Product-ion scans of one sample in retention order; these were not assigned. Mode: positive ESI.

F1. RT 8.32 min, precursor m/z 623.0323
269.923 4
289.932 6
290.914 4
331.942 9
351.952 8
393.964 17
413.971 11
415.967 10
455.983 12
457.978 4
475.989 16
477.986 29
540.004 75
541.006 10
558.015 28
623.032 100

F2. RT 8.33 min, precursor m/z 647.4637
109.071 4
147.095 2
149.072 3
157.075 4
184.869 4
258.843 2
264.258 4
289.139 2
325.199 3
327.219 6
328.115 2
328.224 5
341.198 3
343.215 6
346.230 2
357.192 3
359.173 2
359.209 5
373.187 2
383.146 3
502.501 5
503.494 4
520.506 5
521.502 2
522.515 2
587.541 2
627.434 3
644.014 2
644.444 14
645.327 2
645.448 45
647.466 100

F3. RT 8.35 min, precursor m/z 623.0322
289.930 6
331.944 8
351.953 6
353.948 5
391.969 4
393.963 17
413.971 11
415.966 12
455.982 16
457.978 5
475.990 19
477.985 28
540.004 83
541.007 12
558.015 27
559.019 4
623.032 100

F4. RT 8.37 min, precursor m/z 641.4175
90.944 2
95.053 1
105.042 1
121.033 1
123.054 1
145.040 1
159.095 2
184.872 1
204.040 1
251.113 7
291.118 1
309.204 1
311.279 2
313.263 1
323.131 2
325.198 2
327.220 2
332.133 1
337.170 2
338.176 3
339.178 1
341.213 1
353.162 2
355.180 52
356.184 11
357.193 4
361.148 2
375.197 1
437.205 2
500.482 2
502.498 2
520.501 1
599.430 1
638.445 1
639.405 12
641.418 100

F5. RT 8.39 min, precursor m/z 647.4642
97.070 2
107.054 3
131.059 2
135.092 2
149.071 2
167.044 3
184.869 2
223.134 2
224.079 2
249.133 2
251.109 38
252.118 5
325.205 2
327.220 4
328.224 2
329.148 2
333.160 7
334.160 3
335.246 2
341.198 4
343.147 2
345.230 2
356.184 3
357.201 4
359.173 3
359.211 6
360.178 2
361.155 5
441.237 2
502.504 4
520.509 5
611.421 2
627.430 4
644.433 24
645.444 58
647.462 100

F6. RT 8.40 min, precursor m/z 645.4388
90.943 5
95.052 3
133.076 7
158.938 4
233.095 8
236.908 3
251.111 60
252.113 9
264.259 5
265.129 11
280.252 5
327.216 11
333.157 9
334.160 4
341.200 8
343.216 10
345.229 4
355.180 9
356.184 8
357.198 6
359.176 6
361.151 7
361.183 5
362.163 4
389.197 4
502.490 6
503.501 5
518.486 6
520.507 4
522.527 5
601.470 4
627.423 5
628.431 4
642.416 19
643.435 96
645.444 100

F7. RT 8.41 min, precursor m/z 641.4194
121.074 12
145.075 9
157.080 6
184.865 8
197.116 6
233.099 8
237.095 15
247.054 10
249.135 9
251.111 47
257.156 6
283.252 12
311.286 6
315.178 6
321.225 8
322.179 7
325.203 17
325.258 7
327.212 19
337.165 7
339.182 20
341.201 11
353.172 8
355.179 62
356.178 11
357.191 11
361.153 12
390.194 6
393.210 7
419.238 6
497.280 6
518.488 13
627.420 8
638.453 9
639.402 29
641.418 100

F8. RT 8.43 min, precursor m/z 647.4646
123.015 1
135.087 1
140.041 1
179.089 1
233.099 3
251.110 16
252.113 2
253.125 1
264.253 1
269.176 1
275.112 1
280.254 1
325.207 2
327.218 2
328.224 1
329.200 1
331.178 1
333.159 2
334.163 1
341.205 1
343.217 1
344.223 1
357.194 1
361.151 1
361.194 1
362.156 1
363.173 1
502.495 2
520.509 1
627.432 1
629.433 1
630.427 1
644.436 3
645.363 1
645.442 19
647.466 100

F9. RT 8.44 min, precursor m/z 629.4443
137.033 6
140.045 4
159.055 4
163.055 4
177.070 4
238.110 4
241.141 4
245.099 4
261.132 5
268.107 4
270.112 4
307.220 5
311.218 11
312.221 4
313.263 7
325.176 7
325.203 7
338.175 27
339.179 24
340.187 6
341.197 11
342.201 8
343.176 6
343.214 7
357.195 6
373.193 12
375.200 9
447.706 4
587.409 4
599.428 4
612.414 5
626.400 5
627.336 4
627.433 37
629.448 100

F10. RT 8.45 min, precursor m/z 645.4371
135.055 5
184.867 7
217.107 4
225.088 5
233.098 12
235.116 4
251.110 90
252.115 9
253.121 6
264.258 5
265.127 10
315.148 4
325.205 8
326.208 4
327.221 15
329.263 5
333.159 21
334.170 4
341.201 10
343.214 8
344.215 6
355.178 5
356.184 9
357.164 6
357.189 11
358.195 6
359.215 13
361.154 10
417.295 6
502.499 8
627.419 9
628.436 6
642.424 31
642.924 12
643.432 100
645.444 95

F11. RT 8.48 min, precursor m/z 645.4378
121.074 4
131.058 4
184.869 6
233.100 13
235.113 4
251.111 77
252.112 12
264.253 4
265.126 17
280.247 4
315.143 8
325.204 12
327.217 8
329.239 4
331.184 5
333.156 14
341.205 9
343.216 7
355.180 10
356.176 5
357.198 19
358.201 5
359.176 7
359.207 7
361.154 7
361.234 7
375.170 4
387.169 4
502.493 5
627.426 9
628.420 5
629.451 6
642.423 30
642.921 6
643.428 86
645.441 100

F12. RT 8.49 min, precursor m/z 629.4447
123.014 4
123.060 3
147.057 4
184.868 4
207.083 3
233.099 5
235.139 3
298.209 4
303.140 4
304.236 4
311.139 4
313.195 4
325.168 4
326.212 3
327.220 13
328.213 4
339.182 7
340.186 7
341.194 7
343.181 12
343.211 5
345.158 4
346.777 6
350.235 4
359.199 5
373.192 11
375.205 14
377.220 4
557.419 4
567.396 4
611.429 9
613.447 7
626.343 4
626.429 17
627.433 39
629.448 100

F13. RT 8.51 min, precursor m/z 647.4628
125.028 2
140.042 2
157.076 2
175.095 2
181.061 2
184.872 4
229.101 2
250.139 2
251.110 11
252.116 2
253.126 2
264.253 3
265.127 3
315.150 2
317.155 3
325.199 3
327.220 6
333.156 5
343.217 4
357.157 2
357.194 4
359.215 4
361.152 4
361.228 3
362.235 3
389.173 2
502.498 4
520.507 4
522.513 2
627.421 5
628.428 2
643.436 2
644.010 2
644.440 17
645.440 35
647.466 100

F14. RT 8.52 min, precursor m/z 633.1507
109.075 1
121.073 2
123.013 1
162.885 1
232.998 1
235.118 1
237.139 1
243.154 1
259.158 1
295.151 1
323.141 2
325.200 1
327.219 1
345.194 1
357.060 1
375.207 2
501.244 1
573.375 1
614.429 1
629.446 1
630.447 4
631.339 1
631.457 11
633.151 100

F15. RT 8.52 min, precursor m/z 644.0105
109.072 14
119.059 11
184.867 18
187.125 9
251.113 27
252.116 9
264.253 21
265.129 24
321.220 16
325.205 13
327.216 15
333.162 9
338.174 9
339.184 18
341.201 9
343.219 17
347.181 10
355.180 88
356.182 52
357.193 100
358.205 25
359.207 19
361.221 17
373.194 10
389.186 14
502.494 21
520.505 14
521.502 11
597.459 13
599.433 9
627.428 13
641.301 9
641.345 11
641.419 71
641.499 10
642.419 76

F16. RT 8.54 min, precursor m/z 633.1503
109.070 1
133.075 1
159.098 1
171.094 1
177.110 1
184.867 1
207.114 1
223.046 1
225.043 1
319.214 1
327.222 1
343.212 1
355.052 1
356.055 1
357.061 1
375.208 1
630.287 1
630.430 2
631.332 1
631.456 5
633.150 100

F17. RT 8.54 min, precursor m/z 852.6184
71.049 5
99.086 4
113.102 2
154.989 3
155.156 3
184.053 100
185.055 9
407.287 3
425.300 2
428.311 6
667.605 50
668.608 29
669.614 8
848.722 5
849.718 6
850.672 12

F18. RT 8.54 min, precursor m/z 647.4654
135.091 2
160.098 2
173.109 2
184.872 2
205.147 2
237.092 2
247.115 2
251.106 3
264.259 3
265.123 3
284.808 2
321.154 2
323.128 2
326.232 2
327.219 3
331.176 2
335.208 2
341.205 2
345.228 2
346.781 3
357.196 5
358.194 2
359.173 2
361.193 3
361.227 4
362.229 2
419.278 2
502.495 2
520.495 4
522.456 2
522.512 3
589.442 2
627.407 3
644.438 12
645.447 39
647.465 100

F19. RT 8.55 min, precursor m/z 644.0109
109.070 9
159.095 8
175.088 7
184.869 12
195.098 10
233.097 9
237.097 9
251.108 14
262.241 11
264.255 23
280.245 10
284.802 9
325.205 14
327.218 17
339.183 14
341.197 20
343.213 16
353.169 7
355.181 57
356.179 18
356.213 22
357.196 37
358.199 11
500.485 9
502.498 18
518.488 9
520.506 22
521.508 8
597.466 7
599.429 9
627.445 14
641.300 8
641.420 100
642.432 36
644.009 26

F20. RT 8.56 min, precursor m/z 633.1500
90.942 2
95.054 2
161.072 2
195.077 1
207.083 2
235.115 2
284.993 2
287.112 2
300.052 2
327.187 2
327.214 2
343.168 2
345.193 2
347.247 1
355.190 1
357.198 3
375.204 3
376.219 2
613.408 2
629.441 2
630.445 6
631.289 1
631.358 2
631.456 17
633.151 100

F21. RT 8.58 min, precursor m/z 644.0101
105.038 11
109.032 10
179.052 11
184.866 20
203.088 14
252.122 13
262.237 13
264.254 10
265.121 12
280.249 14
284.804 11
315.138 11
317.176 12
325.220 12
327.215 25
341.201 19
343.179 11
343.214 12
344.221 11
355.178 58
356.186 23
356.206 28
357.196 63
358.197 12
359.195 15
360.220 11
373.188 13
502.494 12
518.490 15
520.504 25
587.544 11
597.430 12
627.438 24
641.420 100
641.908 11
642.431 29

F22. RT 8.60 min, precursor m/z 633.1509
90.944 5
119.056 3
121.074 3
140.099 3
161.073 3
171.094 3
173.111 3
184.867 3
187.126 3
189.143 3
221.060 3
233.097 4
245.102 3
251.105 4
255.159 3
313.124 3
315.190 3
319.211 3
323.138 3
343.222 4
345.184 3
357.201 5
375.204 5
376.206 3
377.187 4
452.996 3
457.262 3
546.442 3
587.414 3
599.426 3
613.455 5
629.465 4
630.449 17
631.451 35
633.152 100

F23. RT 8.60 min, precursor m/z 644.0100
133.074 14
135.049 12
135.088 15
161.073 20
179.087 19
181.065 15
184.867 19
197.058 21
251.072 15
251.113 24
264.254 13
265.266 16
283.247 13
325.205 23
327.216 24
328.220 12
329.261 15
338.177 15
343.210 16
344.222 32
346.779 21
355.179 76
356.185 17
356.219 16
357.190 49
358.199 25
500.465 14
502.483 12
520.496 18
587.409 13
597.447 21
627.433 19
640.916 20
641.415 100
642.419 75
644.005 24

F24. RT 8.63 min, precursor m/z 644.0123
121.069 14
133.077 14
173.111 15
183.046 11
184.867 15
265.121 11
284.799 23
307.140 13
309.208 13
323.170 12
325.205 38
327.215 19
328.157 11
328.247 13
329.264 14
339.187 27
341.194 18
343.213 16
355.176 30
355.219 14
357.194 32
359.176 15
359.209 22
361.225 26
389.188 16
446.713 16
459.304 12
499.226 14
521.505 12
595.446 12
627.429 24
640.920 14
641.418 100
641.899 29
642.420 54
644.018 25

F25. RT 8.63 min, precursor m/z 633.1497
95.053 8
123.014 6
123.089 5
145.077 9
171.097 5
175.015 7
175.052 6
184.868 19
193.099 5
209.058 5
219.117 4
220.091 5
298.173 6
313.256 7
325.119 4
325.201 10
327.214 15
328.221 8
333.202 8
337.159 4
344.214 5
345.191 7
346.188 4
374.196 5
375.207 5
491.402 5
613.456 4
629.454 10
630.378 5
630.455 24
631.457 100
633.150 82

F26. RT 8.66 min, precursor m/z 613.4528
123.014 10
151.086 4
162.885 4
165.065 5
183.046 6
184.871 5
185.115 7
210.064 4
223.040 4
226.939 5
249.099 5
281.035 5
284.799 12
284.996 8
295.101 6
295.141 7
305.172 5
310.210 5
311.134 5
313.263 7
326.204 8
327.218 26
328.216 5
339.187 5
341.202 9
355.062 8
357.196 11
359.216 8
366.292 4
375.200 4
610.341 15
611.363 9
611.428 12
613.445 100

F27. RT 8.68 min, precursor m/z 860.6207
104.077 41
124.974 4
154.987 3
176.974 4
184.052 26
184.869 4
189.032 4
191.086 4
237.093 3
265.140 4
284.794 3
299.288 3
315.181 4
346.781 5
367.159 3
379.254 4
417.319 4
447.282 26
448.299 3
464.347 9
465.379 4
482.356 64
483.356 16
544.320 14
545.327 4
562.301 3
563.325 4
583.418 3
587.557 4
842.615 13
843.615 4
844.614 4
858.599 4
858.698 4
860.618 100

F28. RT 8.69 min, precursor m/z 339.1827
83.051 31
95.053 43
131.063 29
134.070 100
155.046 26
233.101 35
267.182 47
268.190 24
337.196 36
339.180 35

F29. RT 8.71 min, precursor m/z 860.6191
89.026 4
104.076 49
105.080 4
184.050 22
194.981 3
196.055 7
250.128 5
284.796 4
327.213 4
338.177 5
341.137 3
402.744 3
447.278 18
448.294 4
449.279 3
464.351 7
482.359 48
483.360 16
544.317 6
545.308 6
588.548 3
613.446 4
636.411 3
796.619 4
843.609 9
857.608 4
860.618 100

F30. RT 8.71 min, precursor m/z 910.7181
104.076 8
132.074 6
135.091 3
146.972 3
184.055 4
252.865 4
284.801 6
293.157 3
311.183 3
313.265 3
321.117 3
344.754 3
383.170 3
424.207 3
471.275 3
667.585 4
737.539 3
907.620 6
908.624 4
910.717 100

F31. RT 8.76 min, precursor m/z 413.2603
119.055 3
135.055 1
147.092 1
170.982 9
171.985 2
184.866 3
188.996 26
301.129 65
302.133 12
303.136 1
319.136 1
413.259 100

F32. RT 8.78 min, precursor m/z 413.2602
97.072 2
119.056 4
125.067 2
170.984 14
184.870 3
188.995 22
189.993 2
295.139 2
301.130 64
302.131 14
413.260 100

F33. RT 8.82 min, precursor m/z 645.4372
155.060 6
184.869 26
197.063 6
199.131 7
202.080 7
204.095 6
212.082 7
226.097 7
237.057 7
251.110 9
262.236 8
264.255 9
311.188 9
327.226 8
328.225 6
337.105 6
339.181 8
341.201 6
343.150 6
343.211 9
344.227 6
357.196 12
359.174 28
359.214 15
372.234 10
389.187 6
500.476 15
501.482 6
502.497 25
503.506 6
518.488 22
571.394 6
627.416 7
642.435 17
643.439 61
645.445 100

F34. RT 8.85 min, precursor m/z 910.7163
104.077 9
132.074 6
184.866 3
184.993 2
226.936 3
275.145 2
284.801 4
342.204 2
369.087 2
382.234 2
383.193 3
390.032 3
446.803 2
451.241 2
452.921 2
547.632 3
597.456 3
626.359 2
667.615 2
907.627 4
908.611 4
910.716 100

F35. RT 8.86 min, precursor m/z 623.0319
269.922 4
289.931 5
331.944 10
351.950 8
353.947 4
393.962 17
413.971 12
415.967 13
455.983 17
457.981 5
475.990 18
477.986 30
540.005 81
541.006 10
558.015 29
623.032 100

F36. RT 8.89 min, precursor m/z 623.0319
125.965 3
269.924 4
287.935 3
289.930 4
331.942 8
333.939 3
351.952 6
353.945 3
393.963 15
413.970 10
415.966 9
455.983 15
457.980 4
475.990 16
477.985 29
540.004 73
541.006 9
558.015 24
559.016 3
623.031 100

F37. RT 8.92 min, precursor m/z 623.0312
125.964 4
269.922 4
287.935 5
289.931 5
291.925 4
331.945 11
351.951 7
393.963 18
413.970 10
415.968 11
455.984 18
457.980 5
475.990 18
477.986 31
540.004 82
541.008 10
558.014 27
559.022 4
623.031 100

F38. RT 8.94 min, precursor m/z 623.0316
287.936 4
289.929 6
331.943 10
333.938 4
351.950 10
353.948 4
373.958 4
393.962 23
395.964 5
413.970 11
415.965 14
455.984 15
457.980 5
475.992 21
477.986 34
478.987 5
540.005 93
541.009 9
558.014 26
623.032 100

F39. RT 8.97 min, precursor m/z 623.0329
125.964 4
289.930 6
291.925 4
331.943 11
351.951 7
353.947 4
393.964 23
395.957 4
413.970 12
415.967 12
455.981 16
457.979 5
475.989 18
477.985 31
478.988 4
540.005 83
541.007 10
558.014 29
559.019 4
623.031 100

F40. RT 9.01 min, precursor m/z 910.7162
104.078 14
123.014 2
123.087 2
132.073 4
135.093 3
158.945 2
162.881 2
249.098 2
267.099 2
309.212 2
311.286 2
323.129 3
341.197 2
358.203 2
437.239 2
451.238 2
474.742 2
538.977 2
587.533 3
595.424 2
608.321 2
614.454 2
616.489 2
849.551 2
908.591 2
908.755 4
910.717 100

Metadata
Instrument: maXis
Run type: standard
Material: cembrane diterpene reference compounds
Method: C18 reverse phase, ESI positive, maXis
Extract: dichloromethane-methanol (1:1)
Dataset: Sarcophyton coral samples from Palau
Accession: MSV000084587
